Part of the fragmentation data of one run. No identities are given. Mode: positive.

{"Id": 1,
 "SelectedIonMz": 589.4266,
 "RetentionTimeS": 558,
 "msms": [[411.362, 5], [589.429, 100]]}

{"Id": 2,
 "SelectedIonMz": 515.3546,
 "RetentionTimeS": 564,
 "msms": [[457.349, 11], [515.354, 100]]}

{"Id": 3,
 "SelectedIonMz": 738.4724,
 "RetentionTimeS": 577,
 "msms": [[133.086, 5], [144.076, 7], [166.091, 4], [177.113, 4], [377.210, 8], [735.531, 5], [736.493, 5], [738.472, 100]]}

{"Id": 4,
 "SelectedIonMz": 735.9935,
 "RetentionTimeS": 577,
 "msms": [[133.085, 73], [144.073, 100], [166.087, 92], [177.112, 40], [188.102, 78], [232.125, 39], [333.184, 40], [430.277, 37]]}

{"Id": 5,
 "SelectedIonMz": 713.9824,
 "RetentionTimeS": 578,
 "msms": [[133.084, 95], [144.074, 100], [166.089, 63], [177.114, 33], [377.213, 47], [421.240, 46]]}

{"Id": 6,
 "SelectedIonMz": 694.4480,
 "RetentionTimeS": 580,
 "msms": [[133.084, 3], [144.076, 3], [166.090, 2], [177.115, 2], [188.101, 4], [210.111, 2], [333.185, 3], [377.211, 2], [421.235, 2], [691.498, 14], [692.496, 10], [694.447, 100]]}

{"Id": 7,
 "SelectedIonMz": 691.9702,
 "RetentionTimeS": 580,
 "msms": [[133.086, 53], [144.075, 73], [166.087, 43], [177.111, 100], [188.101, 25], [223.139, 33], [232.131, 22], [254.138, 26], [333.185, 29], [377.209, 26], [413.279, 22], [485.330, 32]]}

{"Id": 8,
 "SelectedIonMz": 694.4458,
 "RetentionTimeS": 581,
 "msms": [[133.088, 6], [144.076, 5], [166.091, 4], [177.112, 9], [210.109, 4], [377.220, 5], [691.495, 12], [691.958, 4], [692.499, 10], [694.443, 100]]}

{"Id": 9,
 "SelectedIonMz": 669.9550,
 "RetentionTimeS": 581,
 "msms": [[133.085, 79], [144.075, 74], [166.087, 71], [177.112, 51], [188.100, 57], [210.116, 39], [221.134, 100], [334.192, 36], [375.196, 31], [377.210, 58], [378.213, 25]]}

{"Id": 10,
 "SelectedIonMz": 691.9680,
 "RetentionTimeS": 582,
 "msms": [[133.083, 100], [144.077, 80], [177.111, 66], [188.100, 65], [333.184, 73], [377.209, 81], [689.440, 57], [691.963, 80]]}

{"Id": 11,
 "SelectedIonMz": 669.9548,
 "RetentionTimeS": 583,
 "msms": [[133.084, 95], [144.076, 100], [166.088, 90], [177.109, 86], [188.104, 34], [210.116, 33], [232.129, 33], [333.185, 49], [419.223, 39]]}

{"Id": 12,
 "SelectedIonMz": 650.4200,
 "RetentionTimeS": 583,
 "msms": [[117.092, 2], [133.083, 2], [144.077, 3], [166.086, 2], [177.111, 8], [188.104, 3], [210.117, 2], [221.135, 2], [333.186, 3], [377.213, 3], [443.297, 2], [647.466, 13], [648.472, 10], [650.419, 100]]}

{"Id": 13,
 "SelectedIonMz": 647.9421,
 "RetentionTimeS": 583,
 "msms": [[102.067, 31], [133.085, 100], [144.076, 82], [166.091, 37], [177.111, 86], [188.104, 29], [210.112, 28], [221.130, 27], [225.263, 27], [333.185, 49], [375.199, 30], [377.213, 93], [419.220, 30], [421.236, 25]]}

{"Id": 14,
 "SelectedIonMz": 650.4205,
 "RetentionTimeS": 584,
 "msms": [[133.084, 6], [144.076, 2], [166.086, 4], [177.109, 4], [188.101, 3], [221.142, 2], [377.209, 3], [485.334, 2], [647.469, 22], [647.914, 2], [648.473, 12], [650.422, 100]]}

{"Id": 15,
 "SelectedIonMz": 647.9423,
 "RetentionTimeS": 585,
 "msms": [[133.084, 83], [144.076, 100], [166.089, 74], [177.110, 98], [188.102, 80], [221.139, 35], [333.187, 64], [375.194, 26], [377.210, 61], [421.234, 31], [471.326, 34], [645.432, 30]]}

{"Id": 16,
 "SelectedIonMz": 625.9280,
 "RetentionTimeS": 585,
 "msms": [[133.087, 74], [144.076, 70], [166.089, 92], [177.111, 100], [178.114, 18], [188.102, 51], [221.137, 25], [265.161, 23], [313.309, 36], [333.189, 38], [377.215, 32], [421.240, 34]]}

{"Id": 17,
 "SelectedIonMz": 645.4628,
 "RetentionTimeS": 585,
 "msms": [[117.091, 20], [133.087, 100], [144.079, 45], [166.088, 40], [177.111, 44], [178.113, 22], [188.100, 20], [333.183, 21]]}

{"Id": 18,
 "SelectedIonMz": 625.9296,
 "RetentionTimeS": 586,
 "msms": [[133.086, 95], [144.075, 100], [155.098, 24], [166.089, 65], [177.110, 96], [188.101, 34], [199.095, 25], [210.116, 42], [221.136, 60], [283.264, 34], [333.188, 66], [377.212, 66], [472.333, 25], [485.348, 24]]}

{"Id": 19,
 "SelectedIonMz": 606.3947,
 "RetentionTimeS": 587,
 "msms": [[133.086, 3], [144.076, 3], [166.086, 2], [177.112, 5], [178.116, 1], [188.103, 1], [333.187, 3], [334.193, 1], [377.211, 2], [421.239, 1], [443.292, 1], [603.444, 25], [604.447, 21], [606.395, 100]]}

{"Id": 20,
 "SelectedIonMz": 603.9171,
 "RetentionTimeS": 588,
 "msms": [[133.085, 61], [144.075, 59], [166.091, 34], [177.111, 100], [188.102, 52], [221.136, 51], [265.162, 20], [289.159, 25], [331.174, 20], [333.188, 44], [377.213, 28], [399.266, 21], [529.365, 22], [595.324, 20]]}

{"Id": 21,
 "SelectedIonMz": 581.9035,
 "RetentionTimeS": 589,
 "msms": [[124.080, 22], [133.085, 79], [144.078, 92], [166.088, 59], [177.112, 100], [188.102, 45], [221.137, 22], [283.262, 93], [289.160, 34], [333.187, 52], [359.209, 24], [377.212, 40], [419.218, 26], [421.238, 44]]}

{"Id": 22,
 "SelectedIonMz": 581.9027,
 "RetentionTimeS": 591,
 "msms": [[122.062, 26], [133.086, 98], [144.076, 60], [166.093, 48], [177.111, 100], [188.101, 27], [221.137, 27], [283.262, 68], [289.162, 27], [333.187, 38], [377.219, 62], [378.220, 29], [515.358, 30], [569.319, 24]]}

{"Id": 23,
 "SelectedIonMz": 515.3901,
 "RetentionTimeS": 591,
 "msms": [[513.346, 2], [515.391, 100]]}

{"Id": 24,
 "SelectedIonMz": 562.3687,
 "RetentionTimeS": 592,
 "msms": [[133.086, 4], [144.076, 3], [166.086, 3], [177.110, 3], [188.102, 2], [289.161, 3], [331.172, 1], [333.187, 4], [377.214, 4], [419.223, 2], [457.318, 2], [559.416, 56], [560.418, 49], [562.367, 100]]}

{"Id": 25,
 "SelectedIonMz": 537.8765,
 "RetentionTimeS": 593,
 "msms": [[133.085, 60], [144.076, 51], [166.087, 62], [177.112, 100], [188.102, 54], [221.136, 48], [283.263, 66], [305.158, 33], [331.167, 26], [333.188, 63], [375.200, 29], [377.214, 40], [443.291, 27], [525.286, 55]]}

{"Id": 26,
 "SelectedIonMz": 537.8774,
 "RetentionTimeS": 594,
 "msms": [[133.086, 63], [144.076, 100], [166.087, 26], [177.112, 62], [188.099, 37], [333.184, 48], [375.195, 26], [377.213, 68], [419.218, 35], [421.242, 29], [481.264, 28], [501.342, 23], [525.287, 52], [535.268, 37]]}

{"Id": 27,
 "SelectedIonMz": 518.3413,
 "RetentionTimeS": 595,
 "msms": [[133.086, 3], [144.075, 3], [166.087, 2], [177.109, 3], [333.185, 2], [377.213, 2], [421.238, 3], [441.354, 2], [485.340, 1], [507.276, 2], [515.388, 37], [516.392, 32], [516.833, 2], [518.341, 100]]}

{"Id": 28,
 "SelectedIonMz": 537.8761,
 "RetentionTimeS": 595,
 "msms": [[102.068, 7], [133.087, 12], [177.111, 7], [221.134, 8], [289.164, 6], [333.194, 10], [378.225, 7], [463.279, 8], [476.256, 6], [535.267, 100], [536.268, 42]]}

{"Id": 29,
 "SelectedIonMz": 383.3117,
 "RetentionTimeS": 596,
 "msms": [[212.237, 8], [213.235, 6], [338.376, 6], [350.376, 8], [368.386, 10], [383.312, 100]]}

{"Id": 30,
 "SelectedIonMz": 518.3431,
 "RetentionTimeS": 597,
 "msms": [[144.080, 5], [166.085, 5], [177.116, 6], [333.189, 4], [377.219, 7], [441.353, 6], [515.389, 32], [516.396, 38], [518.342, 100]]}

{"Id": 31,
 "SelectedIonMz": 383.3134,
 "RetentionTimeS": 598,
 "msms": [[212.238, 5], [338.380, 6], [368.389, 10], [383.312, 100]]}

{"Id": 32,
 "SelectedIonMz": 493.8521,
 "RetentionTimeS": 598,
 "msms": [[133.086, 89], [144.076, 100], [177.112, 98], [333.180, 87], [375.195, 54], [377.206, 89], [419.235, 63], [421.239, 51], [441.314, 52]]}

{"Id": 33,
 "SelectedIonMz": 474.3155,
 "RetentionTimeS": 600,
 "msms": [[133.087, 4], [144.074, 8], [421.236, 4], [437.230, 4], [471.365, 19], [472.368, 14], [474.315, 100]]}

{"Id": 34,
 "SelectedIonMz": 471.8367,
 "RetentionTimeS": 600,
 "msms": [[136.919, 61], [144.076, 89], [166.088, 81], [177.112, 100], [333.184, 68], [377.214, 98]]}

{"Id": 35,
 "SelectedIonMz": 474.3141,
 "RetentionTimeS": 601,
 "msms": [[413.290, 8], [471.365, 20], [472.365, 21], [474.314, 100]]}

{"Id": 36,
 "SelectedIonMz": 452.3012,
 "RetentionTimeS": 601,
 "msms": [[144.076, 16], [395.216, 14], [452.298, 100]]}

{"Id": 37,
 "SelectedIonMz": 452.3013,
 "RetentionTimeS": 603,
 "msms": [[144.072, 37], [452.302, 100]]}

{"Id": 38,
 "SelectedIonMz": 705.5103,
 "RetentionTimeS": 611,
 "msms": [[177.116, 1], [705.510, 100]]}

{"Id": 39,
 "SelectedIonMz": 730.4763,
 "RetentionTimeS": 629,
 "msms": [[133.084, 8], [144.075, 5], [177.108, 11], [188.100, 4], [210.111, 11], [377.212, 6], [421.236, 5], [730.477, 100]]}

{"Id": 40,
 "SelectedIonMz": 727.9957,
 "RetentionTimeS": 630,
 "msms": [[133.087, 100], [144.076, 68], [166.089, 41], [177.108, 41], [221.136, 59], [333.187, 50]]}

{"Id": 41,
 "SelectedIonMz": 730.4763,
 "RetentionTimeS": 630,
 "msms": [[117.089, 3], [133.085, 6], [144.076, 3], [166.088, 6], [177.112, 7], [178.112, 3], [188.101, 4], [210.108, 5], [232.129, 3], [333.186, 3], [730.477, 100]]}

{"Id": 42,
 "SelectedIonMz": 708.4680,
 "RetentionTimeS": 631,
 "msms": [[133.089, 9], [144.076, 7], [166.090, 6], [188.104, 5], [377.216, 4], [708.461, 100]]}

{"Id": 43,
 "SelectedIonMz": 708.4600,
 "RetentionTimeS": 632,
 "msms": [[133.086, 4], [144.077, 6], [166.089, 3], [177.112, 8], [333.189, 5], [375.185, 4], [377.213, 3], [421.238, 3], [465.262, 3], [708.459, 100]]}

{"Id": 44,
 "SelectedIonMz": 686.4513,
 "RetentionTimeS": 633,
 "msms": [[133.084, 2], [144.075, 4], [166.088, 4], [177.110, 3], [188.103, 3], [210.119, 3], [377.217, 3], [686.447, 100]]}

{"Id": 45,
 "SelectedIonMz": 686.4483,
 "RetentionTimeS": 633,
 "msms": [[133.086, 2], [144.076, 5], [166.088, 4], [177.111, 4], [188.104, 3], [210.110, 2], [221.141, 2], [333.189, 3], [377.211, 3], [686.448, 100]]}

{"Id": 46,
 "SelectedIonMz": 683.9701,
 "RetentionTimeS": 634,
 "msms": [[122.062, 28], [133.085, 83], [144.074, 100], [166.088, 65], [177.110, 96], [188.100, 73], [210.110, 51], [333.189, 28], [377.210, 61], [378.220, 32], [421.241, 52], [441.316, 39], [485.349, 47], [657.359, 41]]}

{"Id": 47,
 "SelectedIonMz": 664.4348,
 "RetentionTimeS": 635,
 "msms": [[144.077, 4], [166.088, 5], [177.113, 2], [188.101, 3], [232.129, 2], [378.222, 2], [463.245, 2], [662.460, 2], [664.436, 100]]}

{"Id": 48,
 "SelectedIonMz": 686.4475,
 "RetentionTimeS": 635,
 "msms": [[133.083, 6], [144.075, 9], [166.090, 6], [177.109, 3], [178.111, 4], [188.102, 3], [210.115, 3], [377.209, 3], [419.225, 3], [683.524, 3], [686.447, 100]]}

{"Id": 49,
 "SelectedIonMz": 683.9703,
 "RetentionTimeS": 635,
 "msms": [[133.084, 100], [144.076, 68], [166.087, 84], [177.109, 93], [188.103, 74], [210.113, 64], [221.134, 57], [232.125, 59]]}

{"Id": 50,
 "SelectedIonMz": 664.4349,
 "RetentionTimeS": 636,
 "msms": [[133.085, 7], [144.075, 6], [166.090, 8], [177.112, 3], [188.104, 2], [210.112, 2], [221.139, 3], [253.290, 2], [377.217, 4], [421.237, 5], [485.342, 3], [664.435, 100]]}

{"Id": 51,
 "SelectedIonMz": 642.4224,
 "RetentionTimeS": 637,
 "msms": [[133.085, 3], [144.076, 5], [166.085, 3], [177.112, 4], [210.112, 2], [333.189, 3], [421.249, 2], [455.329, 2], [642.422, 100]]}

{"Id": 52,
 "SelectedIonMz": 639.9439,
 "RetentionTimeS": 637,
 "msms": [[133.085, 68], [144.075, 100], [146.091, 15], [166.090, 25], [177.111, 71], [210.117, 23], [221.131, 29], [311.294, 18], [333.189, 28], [377.210, 38], [378.218, 16], [465.275, 17], [613.354, 18], [614.363, 16]]}

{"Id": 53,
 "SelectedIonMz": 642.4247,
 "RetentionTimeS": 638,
 "msms": [[133.085, 5], [144.076, 6], [166.088, 3], [177.109, 4], [188.102, 2], [210.116, 2], [221.138, 3], [265.165, 2], [333.190, 1], [377.217, 3], [419.222, 2], [421.246, 2], [642.424, 100]]}

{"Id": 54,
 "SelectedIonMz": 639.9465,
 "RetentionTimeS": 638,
 "msms": [[131.070, 25], [133.085, 77], [144.078, 100], [166.089, 50], [177.111, 73], [188.103, 29], [210.113, 28], [283.255, 24], [333.188, 23], [377.217, 44], [421.240, 26], [483.361, 23], [499.361, 23], [569.317, 27]]}

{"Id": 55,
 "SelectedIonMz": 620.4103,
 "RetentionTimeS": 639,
 "msms": [[133.085, 4], [144.076, 3], [166.088, 4], [177.114, 6], [188.101, 4], [210.122, 1], [375.193, 2], [419.218, 2], [421.231, 3], [485.353, 2], [569.304, 2], [613.345, 2], [618.460, 2], [620.410, 100]]}

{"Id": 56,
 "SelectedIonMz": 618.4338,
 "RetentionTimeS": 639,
 "msms": [[133.085, 34], [144.078, 41], [166.088, 49], [177.110, 39], [188.103, 20], [221.138, 19], [333.182, 17], [377.211, 30], [419.219, 15], [421.238, 15], [525.284, 18], [613.346, 28], [615.442, 54], [616.449, 100]]}

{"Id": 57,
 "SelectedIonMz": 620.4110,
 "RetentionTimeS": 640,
 "msms": [[133.085, 4], [144.076, 3], [166.089, 2], [177.112, 4], [188.100, 2], [221.140, 1], [232.125, 2], [289.165, 1], [333.189, 1], [377.214, 3], [613.335, 1], [617.451, 1], [618.459, 1], [620.410, 100]]}

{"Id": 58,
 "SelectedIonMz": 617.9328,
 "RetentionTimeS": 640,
 "msms": [[133.084, 97], [144.075, 70], [155.097, 22], [166.089, 66], [177.112, 72], [188.101, 46], [210.115, 25], [221.137, 40], [289.154, 18], [333.186, 30], [377.215, 34], [421.240, 26], [613.334, 34], [615.443, 100]]}

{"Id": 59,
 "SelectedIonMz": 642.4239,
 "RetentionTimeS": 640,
 "msms": [[144.075, 7], [166.089, 10], [188.100, 6], [210.111, 5], [377.216, 5], [598.408, 7], [642.420, 100]]}

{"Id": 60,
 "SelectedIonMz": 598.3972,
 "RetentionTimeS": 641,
 "msms": [[133.085, 3], [144.076, 5], [166.089, 4], [177.110, 3], [188.100, 2], [221.137, 2], [265.164, 1], [333.184, 2], [334.197, 1], [421.234, 3], [457.312, 1], [481.281, 1], [569.313, 1], [598.396, 100]]}

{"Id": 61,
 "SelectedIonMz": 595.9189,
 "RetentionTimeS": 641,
 "msms": [[133.085, 73], [144.077, 84], [166.089, 62], [177.111, 100], [188.101, 18], [210.113, 21], [221.137, 37], [239.144, 15], [333.187, 29], [377.215, 15], [419.226, 27], [421.240, 30], [525.293, 17], [569.312, 29]]}

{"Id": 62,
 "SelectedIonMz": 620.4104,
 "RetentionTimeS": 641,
 "msms": [[133.084, 5], [144.079, 7], [177.112, 7], [210.116, 4], [333.188, 3], [377.211, 4], [421.238, 4], [620.409, 100]]}

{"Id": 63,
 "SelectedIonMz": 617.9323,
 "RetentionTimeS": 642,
 "msms": [[133.088, 100], [166.092, 40], [177.111, 92], [377.219, 50], [419.217, 62], [615.444, 54]]}

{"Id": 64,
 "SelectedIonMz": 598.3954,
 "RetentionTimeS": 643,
 "msms": [[133.085, 5], [144.074, 7], [166.089, 3], [177.111, 5], [188.100, 2], [221.134, 2], [289.157, 2], [333.184, 2], [334.190, 2], [377.214, 4], [419.227, 2], [421.237, 2], [569.314, 2], [598.395, 100]]}

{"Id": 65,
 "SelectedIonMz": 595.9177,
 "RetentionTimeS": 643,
 "msms": [[111.074, 27], [133.085, 62], [144.077, 98], [166.091, 45], [177.110, 100], [188.099, 24], [221.139, 44], [331.165, 30], [333.182, 41], [377.214, 73], [421.234, 24], [527.378, 30], [569.301, 34]]}

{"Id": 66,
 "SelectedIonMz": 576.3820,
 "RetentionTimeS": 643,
 "msms": [[131.070, 2], [133.087, 4], [144.076, 3], [166.088, 4], [177.111, 3], [221.135, 1], [375.189, 1], [377.214, 2], [421.243, 1], [529.375, 2], [569.309, 1], [570.319, 2], [573.424, 1], [576.382, 100]]}

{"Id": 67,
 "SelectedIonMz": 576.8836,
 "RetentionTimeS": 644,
 "msms": [[133.087, 3], [144.076, 6], [166.087, 5], [177.110, 4], [178.116, 2], [188.102, 2], [377.210, 4], [419.219, 2], [466.262, 2], [513.384, 2], [569.320, 2], [570.323, 4], [576.883, 100]]}

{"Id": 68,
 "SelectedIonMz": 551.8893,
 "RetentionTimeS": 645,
 "msms": [[133.084, 71], [144.076, 100], [166.089, 39], [175.093, 24], [177.110, 45], [210.109, 24], [333.184, 37], [377.212, 32], [481.258, 25], [525.289, 33]]}

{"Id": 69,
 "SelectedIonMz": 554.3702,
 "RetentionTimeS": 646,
 "msms": [[133.085, 7], [144.075, 3], [166.089, 4], [177.112, 6], [188.101, 3], [210.115, 3], [221.136, 2], [377.210, 3], [421.238, 4], [525.281, 2], [554.369, 100]]}

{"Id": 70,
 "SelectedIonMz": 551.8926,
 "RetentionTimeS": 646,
 "msms": [[133.085, 87], [144.075, 100], [166.088, 60], [177.113, 95], [188.101, 31], [221.137, 31], [287.146, 17], [289.166, 17], [333.192, 25], [334.190, 27], [377.215, 38], [421.248, 28], [479.244, 23], [525.276, 29]]}

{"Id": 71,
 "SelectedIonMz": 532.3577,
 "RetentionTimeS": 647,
 "msms": [[133.086, 4], [144.076, 6], [166.087, 2], [177.111, 5], [188.103, 3], [221.135, 2], [333.189, 4], [347.178, 2], [375.198, 3], [421.234, 3], [457.311, 2], [525.289, 3], [526.292, 3], [532.356, 100]]}

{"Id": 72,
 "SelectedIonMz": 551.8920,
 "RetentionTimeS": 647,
 "msms": [[133.084, 100], [144.080, 86], [166.089, 45], [177.114, 60], [333.187, 28], [377.215, 64], [421.243, 29], [525.290, 39]]}

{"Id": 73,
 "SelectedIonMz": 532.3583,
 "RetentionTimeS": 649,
 "msms": [[133.087, 6], [144.075, 2], [166.089, 3], [177.114, 5], [221.136, 2], [333.188, 3], [377.213, 3], [427.293, 2], [471.330, 2], [481.260, 2], [525.289, 4], [529.397, 2], [532.356, 100]]}

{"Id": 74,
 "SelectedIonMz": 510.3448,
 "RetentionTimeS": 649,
 "msms": [[133.086, 6], [144.078, 3], [177.111, 7], [377.216, 7], [510.343, 100]]}

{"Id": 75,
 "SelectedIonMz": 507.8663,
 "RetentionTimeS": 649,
 "msms": [[133.085, 100], [144.075, 93], [166.089, 52], [177.111, 62], [178.111, 35], [289.160, 39], [333.188, 77], [377.216, 61], [421.240, 34], [437.235, 41], [479.244, 42], [481.264, 84]]}

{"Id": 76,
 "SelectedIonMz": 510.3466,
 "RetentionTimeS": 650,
 "msms": [[133.086, 3], [144.075, 7], [166.092, 5], [177.112, 7], [188.100, 2], [221.137, 2], [375.201, 2], [377.214, 3], [421.244, 3], [465.279, 2], [481.269, 4], [482.265, 2], [485.334, 2], [510.346, 100]]}

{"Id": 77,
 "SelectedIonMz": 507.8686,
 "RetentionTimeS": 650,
 "msms": [[133.085, 87], [144.076, 100], [166.090, 31], [177.110, 95], [199.091, 36], [221.138, 29], [333.186, 30], [377.218, 45], [419.228, 31], [481.258, 33]]}

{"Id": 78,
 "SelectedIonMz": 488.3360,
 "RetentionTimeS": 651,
 "msms": [[133.086, 8], [144.074, 8], [481.276, 11], [486.384, 9], [488.331, 100]]}

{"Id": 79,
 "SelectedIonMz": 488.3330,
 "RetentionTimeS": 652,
 "msms": [[144.074, 5], [177.116, 5], [333.189, 4], [421.244, 4], [481.259, 6], [488.333, 100]]}

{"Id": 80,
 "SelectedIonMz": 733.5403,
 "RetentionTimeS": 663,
 "msms": [[733.539, 100], [733.723, 3]]}

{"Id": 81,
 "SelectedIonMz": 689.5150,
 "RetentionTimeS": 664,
 "msms": [[689.515, 100]]}

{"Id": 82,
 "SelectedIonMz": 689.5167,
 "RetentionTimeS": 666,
 "msms": [[689.516, 100]]}

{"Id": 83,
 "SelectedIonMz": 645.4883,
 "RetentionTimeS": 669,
 "msms": [[643.466, 2], [645.488, 100]]}

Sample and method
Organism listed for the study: Homo sapiens
Acquired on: maXis
Material: child mattress dust
Health: no asthma
Data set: Mattress Dust
Accession: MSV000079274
